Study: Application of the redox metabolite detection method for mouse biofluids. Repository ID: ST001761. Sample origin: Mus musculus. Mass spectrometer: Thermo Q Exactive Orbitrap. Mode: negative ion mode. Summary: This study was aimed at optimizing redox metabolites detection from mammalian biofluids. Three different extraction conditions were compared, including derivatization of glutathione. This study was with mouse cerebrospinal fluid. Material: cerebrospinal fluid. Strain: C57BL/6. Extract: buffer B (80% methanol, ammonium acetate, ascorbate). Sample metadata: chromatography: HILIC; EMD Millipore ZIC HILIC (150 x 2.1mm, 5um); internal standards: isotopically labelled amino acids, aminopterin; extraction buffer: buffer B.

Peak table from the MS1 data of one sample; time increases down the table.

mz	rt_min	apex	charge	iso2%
249.042	9.35	1.7e4	-	-
313.023	9.37	3.2e4	-	-
324.058	9.37	2.0e4	-	-
157.013	9.38	4.3e4	-	-
86.000	9.38	3.7e4	-	-
315.093	9.38	3.2e4	-	-
378.973	9.38	2.6e4	-	-
324.083	9.38	2.2e4	-	-
173.020	9.40	2.7e4	-	-
187.061	9.40	2.5e4	-	-
341.109	9.40	1.9e4	-	-
200.174	9.43	5.4e4	-	-
199.134	9.43	2.9e4	-	-
123.056	9.43	2.4e4	-	-
135.945	9.43	2.4e4	-	-
157.014	9.43	2.4e4	-	-
123.045	9.43	2.2e4	-	-
224.028	9.43	1.7e4	-	-
203.020	9.45	1.3e5	1	-
123.009	9.45	2.2e4	-	-
103.004	9.45	1.8e4	-	-
251.016	9.45	1.6e4	-	-
318.047	9.47	3.3e4	-	-
181.014	9.48	7.1e4	-	-
117.056	9.48	3.7e4	-	-
197.009	9.48	3.2e4	-	-
134.865	9.48	2.1e4	-	-
145.087	9.48	2.1e4	-	-
134.046	9.50	8.3e4	-	-
257.925	9.50	2.3e4	-	-
113.036	9.50	2.1e4	-	-
243.015	9.50	2.0e4	-	-
94.984	9.50	2.0e4	-	-
152.989	9.50	1.8e4	-	-
382.101	9.50	1.6e4	-	-
244.906	9.52	3.9e4	-	-
162.960	9.53	1.3e5	-	-
204.913	9.53	6.6e4	-	-
246.930	9.53	5.4e4	-	-
267.015	9.53	2.9e4	-	-
394.851	9.53	2.5e4	-	-
166.958	9.53	2.4e4	-	-
138.942	9.53	2.2e4	-	-
320.063	9.53	1.8e4	-	-
155.947	9.53	1.8e4	-	-
233.191	9.53	1.7e4	-	-
206.950	9.55	1.1e5	-	-
278.057	9.55	9.0e4	-	-
361.042	9.55	2.5e4	-	-
225.099	9.58	1.2e5	-	-
320.896	9.58	3.3e4	-	-
139.077	9.58	2.1e4	-	-
184.968	9.60	4.0e4	-	-
273.025	9.60	3.1e4	-	-
416.084	9.60	2.9e4	-	-
169.087	9.60	2.7e4	-	-
172.970	9.60	1.8e4	-	-
297.037	9.63	8.1e4	1	-
235.067	9.63	2.5e4	-	-
137.105	9.63	1.9e4	-	-
360.889	9.63	1.9e4	-	-
77.970	9.63	1.9e4	-	-
97.041	9.63	1.8e4	-	-
111.028	9.63	1.7e4	-	-
294.179	9.65	2.0e4	-	-
214.034	9.65	5.8e4	-	-
107.067	9.65	4.1e4	-	-
231.982	9.65	3.4e4	-	-
408.079	9.65	2.6e4	-	-
265.957	9.65	2.5e4	-	-
294.135	9.65	2.2e4	-	-
226.103	9.65	2.1e4	-	-
319.999	9.65	1.9e4	-	-
371.921	9.65	1.7e4	-	-
151.077	9.68	2.4e4	-	-
151.056	9.68	2.2e4	-	-
159.993	9.68	1.9e4	-	-
199.986	9.68	1.8e4	-	-
184.008	9.68	1.8e4	-	-
394.966	9.70	1.8e4	-	-
108.042	9.70	1.1e5	-	-
146.046	9.70	6.9e4	-	-
134.049	9.70	6.1e4	-	-
231.060	9.70	4.8e4	-	-
280.006	9.70	3.8e4	-	-
144.028	9.70	3.3e4	-	-
183.103	9.70	2.9e4	-	-
278.001	9.70	2.8e4	-	-
271.974	9.70	2.6e4	-	-
130.051	9.70	2.2e4	-	-
123.009	9.70	2.2e4	-	-
173.118	9.70	2.1e4	-	-
309.174	9.70	2.1e4	-	-
105.039	9.70	1.9e4	-	-
159.103	9.70	1.8e4	-	-
282.911	9.70	1.7e4	-	-
268.924	9.70	1.7e4	-	-
96.977	9.73	8.8e4	-	-
74.025	9.73	3.3e4	-	-
201.004	9.73	2.5e4	-	-
166.066	9.73	2.0e4	-	-
266.151	9.73	1.7e4	-	-
239.004	9.73	1.6e4	-	-
140.035	9.76	1.6e4	-	-
122.968	9.78	1.2e5	-	-
364.052	9.78	2.5e4	-	-
208.935	9.78	2.4e4	-	-
125.097	9.78	2.1e4	-	-
148.962	9.78	1.9e4	-	-
223.077	9.78	1.8e4	-	-
304.068	9.81	1.3e5	-	-
169.087	9.81	3.6e4	-	-
157.051	9.81	3.5e4	-	-
202.036	9.81	2.8e4	-	-
167.038	9.81	2.2e4	-	-
314.886	9.81	2.0e4	-	-
350.871	9.81	1.9e4	-	-
132.030	9.83	7.0e4	-	-
234.026	9.83	3.2e4	-	-
220.936	9.83	3.0e4	-	-
125.061	9.83	2.3e4	-	-
166.999	9.83	2.1e4	-	-
111.028	9.83	1.8e4	-	-
278.052	9.85	2.7e4	-	-
131.083	9.86	1.1e5	-	-
96.977	9.86	9.5e4	-	-
199.015	9.86	5.6e4	-	-
298.047	9.86	3.5e4	-	-
264.987	9.86	3.5e4	-	-
229.035	9.86	2.8e4	-	-
322.078	9.86	2.5e4	-	-
227.129	9.86	1.7e4	-	-
334.896	9.88	4.6e4	-	-
196.070	9.88	3.7e4	-	-
112.004	9.88	2.3e4	-	-
157.014	9.88	1.8e4	-	-
234.932	9.88	1.7e4	-	-
159.023	9.91	1.1e5	-	-
174.088	9.91	9.4e4	-	-
160.025	9.91	3.9e4	-	-
249.171	9.91	2.3e4	-	-
130.999	9.91	2.2e4	-	-
394.851	9.91	2.1e4	-	-
130.095	9.91	1.9e4	-	-
96.977	9.93	9.3e4	-	-
158.994	9.93	3.5e4	-	-
243.015	9.93	3.4e4	-	-
103.004	9.93	2.4e4	-	-
153.092	9.93	2.1e4	-	-
223.077	9.93	1.9e4	-	-
152.989	9.93	1.7e4	-	-
279.053	9.96	7.3e4	-	-
235.121	9.96	3.9e4	-	-
96.009	9.96	3.2e4	-	-
148.033	9.96	3.1e4	-	-
192.988	9.96	2.7e4	-	-
134.048	9.96	2.7e4	-	-
394.966	9.96	2.6e4	-	-
127.999	9.96	2.2e4	-	-
165.997	9.96	2.1e4	-	-
350.870	9.96	2.1e4	-	-
140.966	9.98	4.1e4	-	-
182.991	9.98	2.5e4	-	-
112.040	9.98	2.4e4	-	-
173.118	9.98	2.3e4	-	-
212.075	9.98	1.8e4	-	-
180.958	10.02	6.2e4	-	-
268.030	10.02	2.1e4	-	-
261.097	10.04	2.1e4	-	-
115.004	10.05	1.1e5	-	-
232.925	10.05	8.3e4	-	-
276.932	10.05	3.4e4	-	-
353.084	10.05	2.9e4	-	-
231.015	10.05	2.9e4	-	-
249.034	10.05	2.9e4	-	-
309.174	10.05	2.4e4	-	-
165.976	10.05	2.2e4	-	-
98.967	10.05	2.1e4	-	-
155.947	10.05	2.1e4	-	-
72.993	10.05	2.0e4	-	-
331.995	10.05	1.9e4	-	-
151.051	10.05	1.8e4	-	-
279.053	10.09	8.0e4	-	-
351.103	10.09	2.9e4	-	-
211.134	10.09	2.4e4	-	-
166.958	10.09	2.3e4	-	-
219.015	10.09	2.0e4	-	-
78.959	10.09	1.7e4	-	-
301.090	10.09	1.6e4	-	-
232.011	10.13	3.4e4	-	-
100.004	10.13	3.3e4	-	-
166.023	10.13	2.2e4	-	-
248.039	10.13	2.2e4	-	-
130.023	10.13	2.1e4	-	-
99.009	10.16	1.3e5	-	-
140.978	10.16	1.1e5	-	-
274.104	10.16	1.1e5	1	-
210.029	10.16	4.1e4	-	-
174.955	10.16	4.0e4	-	-
298.914	10.16	3.9e4	-	-
